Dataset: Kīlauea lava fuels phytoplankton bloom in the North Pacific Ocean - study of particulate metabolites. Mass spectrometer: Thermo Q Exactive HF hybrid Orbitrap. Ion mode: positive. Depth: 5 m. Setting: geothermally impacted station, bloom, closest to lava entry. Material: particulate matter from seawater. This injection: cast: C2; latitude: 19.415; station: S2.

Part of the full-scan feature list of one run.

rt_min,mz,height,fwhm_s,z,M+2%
7.24,275.233,1.2e5,3,1,-
7.24,252.157,1.1e5,2,-,-
7.24,217.144,8.9e4,3,-,-
7.24,337.143,7.5e4,3,-,-
7.24,189.589,6.0e4,2,-,-
7.24,199.133,5.9e4,3,-,-
7.24,425.984,5.8e4,2,3,-
7.24,167.143,4.0e4,2,-,-
7.25,169.075,6.5e4,2,-,-
7.25,102.027,5.9e4,3,-,-
7.25,153.127,5.6e4,5,-,-
7.25,401.215,5.0e4,2,-,-
7.25,396.259,4.9e4,3,-,-
7.25,102.041,6.1e4,4,-,-
7.25,638.975,4.6e4,4,-,-
7.26,111.021,5.1e5,6,-,-
7.26,209.060,4.8e4,2,-,-
7.26,158.154,1.2e5,48,-,-
7.26,419.804,6.9e4,2,-,-
7.26,347.249,4.8e4,3,-,-
7.27,469.831,1.3e5,6,2,-
7.28,375.195,1.6e5,3,1,-
7.28,250.180,6.1e4,2,-,-
7.28,389.794,7.2e4,5,2,-
7.28,287.141,4.7e4,3,-,-
7.30,453.344,4.5e5,3,2,-
7.30,200.991,6.0e4,20,-,-
7.31,102.026,5.8e4,34,-,-
7.31,111.021,6.1e5,6,-,-
7.31,646.401,3.6e5,2,1,-
7.31,303.884,9.6e4,1,-,-
7.31,197.020,4.5e4,5,-,-
7.31,170.469,4.4e4,9,-,-
7.32,111.522,4.9e4,5,-,-
7.32,349.259,1.4e5,2,1,-
7.32,295.227,7.8e4,3,-,-
7.32,313.237,6.4e4,3,-,-
7.33,582.925,8.9e4,7,-,-
7.33,156.991,2.1e5,4,-,-
7.33,167.999,1.8e5,464,-,-
7.34,390.802,9.5e4,3,2,-
7.34,102.027,7.0e4,8,-,-
7.34,94.546,2.3e5,32,-,-
7.34,582.423,1.4e5,6,1,-
7.35,342.264,1.8e5,3,1,-
7.35,220.079,9.8e4,26,-,-
7.35,295.150,8.4e4,27,-,-
7.36,388.618,7.0e4,5,3,-
7.36,464.014,4.2e4,5,-,-
7.37,502.362,4.1e4,5,-,-
7.38,130.008,3.6e5,122,-,-
7.38,440.286,8.0e4,3,-,-
7.38,356.280,5.6e4,2,-,-
7.38,461.833,4.2e4,8,-,-
7.38,463.679,4.2e4,7,-,-
7.39,111.021,5.0e5,8,-,-
7.39,156.991,2.1e5,2,-,-
7.39,690.428,1.3e5,3,1,-
7.40,141.984,5.2e4,9,-,-
7.40,102.027,7.6e4,5,-,-
7.41,216.196,4.0e5,3,1,-
7.41,509.886,2.2e5,3,2,-
7.41,198.185,9.3e4,3,-,-
7.41,469.831,7.5e4,2,-,-
7.42,466.229,5.1e5,3,1,-
7.42,449.202,2.5e5,3,1,-
7.42,471.184,1.3e5,3,1,-
7.42,165.070,8.0e4,194,-,-
7.42,111.538,5.1e4,20,-,-
7.42,214.986,4.7e4,16,-,-
7.42,244.078,4.7e4,2,-,-
7.42,494.260,1.2e5,3,1,-
7.42,111.522,6.3e4,9,-,-
7.42,197.020,5.2e4,6,-,-
7.43,185.154,5.0e4,4,-,-
7.43,167.143,4.3e4,3,-,-
7.44,526.373,9.6e4,5,2,-
7.44,102.041,8.0e4,11,-,-
7.45,639.467,4.7e4,6,-,-
7.45,446.336,4.4e4,7,-,-
7.46,94.546,2.4e5,16,-,-
7.46,734.454,5.4e4,2,-,-
7.46,390.801,4.8e4,3,-,-
7.47,426.647,4.3e4,6,-,-
7.47,102.092,8.2e4,9,-,-
7.47,638.965,7.5e4,6,-,-
7.48,453.344,4.7e4,3,2,-
7.48,111.538,4.5e4,5,-,-
7.49,509.886,2.8e5,3,2,-
7.49,484.312,9.4e4,3,-,-
7.49,95.050,3.2e5,3,1,-
7.49,188.563,2.5e5,9,-,-
7.49,260.113,1.1e5,35,-,-
7.49,426.312,6.5e4,7,-,-
7.50,222.599,6.2e4,11,-,-
7.51,111.021,4.8e5,1,-,-
7.51,199.566,8.0e4,5,-,-
7.51,334.752,6.9e4,2,-,-
7.52,95.050,3.3e5,6,-,-
7.53,111.021,5.0e5,7,-,-
7.53,141.984,4.9e4,13,-,-
7.53,468.344,7.4e4,6,-,-
7.53,102.043,5.2e4,3,-,-
7.54,102.092,9.5e4,5,-,-
7.54,199.029,6.6e5,356,-,-
7.54,156.991,1.8e5,1,-,-
7.54,111.522,5.4e4,4,-,-
7.54,286.157,4.9e4,3,-,-
7.55,111.541,3.1e5,225,-,-
7.56,111.024,4.1e4,3,-,-
7.56,188.563,2.3e5,3,-,-
7.56,102.027,5.1e4,3,-,-
7.56,330.180,4.4e4,4,-,-
7.57,156.991,2.1e5,4,-,-
7.57,528.338,8.6e4,3,-,-
7.57,288.939,6.3e4,209,-,-
7.57,183.989,6.0e4,40,-,-
7.57,583.417,5.0e4,5,-,-
7.59,329.174,4.4e4,3,-,-
7.59,209.117,4.3e4,5,-,-
7.59,163.112,4.2e4,8,-,-
7.59,191.107,4.0e4,3,-,-
7.60,464.007,7.1e4,6,-,-
7.60,111.522,6.1e4,5,-,-
7.60,582.915,5.5e4,4,-,-
7.60,526.373,5.2e4,2,2,-
7.60,151.005,4.2e4,17,-,-
7.60,95.049,2.5e5,2,-,-
7.60,102.092,9.0e4,2,-,-
7.61,222.601,5.0e4,2,-,-
7.62,464.342,5.4e4,6,-,-
7.62,695.507,4.0e4,5,2,-
7.62,156.991,2.0e5,4,-,-
7.63,566.428,1.1e5,3,1,-
7.64,171.035,6.3e5,349,-,-
7.64,178.991,1.1e5,546,-,-
7.64,566.930,6.4e4,3,-,-
7.65,102.027,7.1e4,10,-,-
7.65,214.180,6.9e4,8,-,-
7.66,572.364,6.8e4,3,-,-
7.66,111.522,4.3e4,4,-,-
7.66,267.159,1.5e5,3,1,-
7.67,249.149,4.1e4,3,-,-
7.67,111.021,5.1e5,7,-,-
7.67,198.185,7.0e4,4,-,-
7.67,99.014,4.1e4,4,-,-
7.68,247.246,3.4e5,21,-,-
7.68,188.563,2.1e5,7,-,-
7.68,202.217,8.1e4,25,-,-
7.68,197.154,4.2e4,8,-,-
7.69,156.991,2.1e5,2,-,-
7.69,200.991,6.0e4,16,-,-
7.69,197.020,5.7e4,9,-,-
7.69,152.995,3.3e5,496,-,-
7.69,166.065,1.8e5,404,-,-
7.70,501.702,5.3e4,3,-,-
7.71,391.293,6.1e4,2,-,-
7.72,156.991,1.8e5,2,-,-
7.72,502.036,4.3e4,5,-,-
7.72,188.563,2.1e5,2,-,-
7.73,102.092,7.8e4,23,-,-
7.73,214.986,4.4e4,19,-,-
7.73,190.058,4.9e4,5,-,-
7.74,156.991,2.0e5,3,-,-
7.74,262.050,5.4e4,4,-,-
7.75,197.020,5.3e4,4,-,-
7.75,196.048,3.0e5,27,2,-
7.75,94.546,2.0e5,11,-,-
7.75,209.077,1.1e5,10,-,-
7.75,167.548,1.0e5,5,2,-
7.75,358.175,9.6e4,2,1,-
7.75,274.090,7.7e4,4,-,-
7.76,180.073,2.0e5,6,2,-
7.76,380.095,7.9e4,5,-,-
7.76,176.554,4.4e4,4,-,-
7.77,188.563,3.4e5,7,-,-
7.77,622.970,4.1e4,5,2,-
7.77,348.275,3.2e5,3,1,-
7.77,295.227,1.5e5,3,1,-
7.77,195.138,8.4e4,5,-,-
7.77,353.230,8.2e4,3,-,-
7.77,277.216,5.9e4,2,-,-
7.77,293.999,5.8e4,8,-,-
7.77,111.522,4.9e4,12,-,-
7.78,111.021,5.4e5,8,-,-
7.78,156.991,1.9e5,4,-,-
7.78,205.614,5.2e4,3,-,-
7.78,213.149,4.6e4,4,-,-
7.78,172.038,4.5e4,131,-,-
7.78,141.984,4.2e4,7,-,-
7.78,101.769,4.0e4,3,-,-
7.79,416.268,8.9e4,6,-,-
7.81,508.240,6.4e4,3,-,-
7.81,357.169,4.9e4,3,-,-
7.81,251.201,4.4e4,4,-,-
7.81,194.059,4.2e4,60,-,-
7.82,197.020,5.2e4,4,-,-
7.82,539.397,4.4e4,4,-,-
7.83,165.068,1.6e5,560,-,-
7.83,309.131,9.2e4,3,-,-
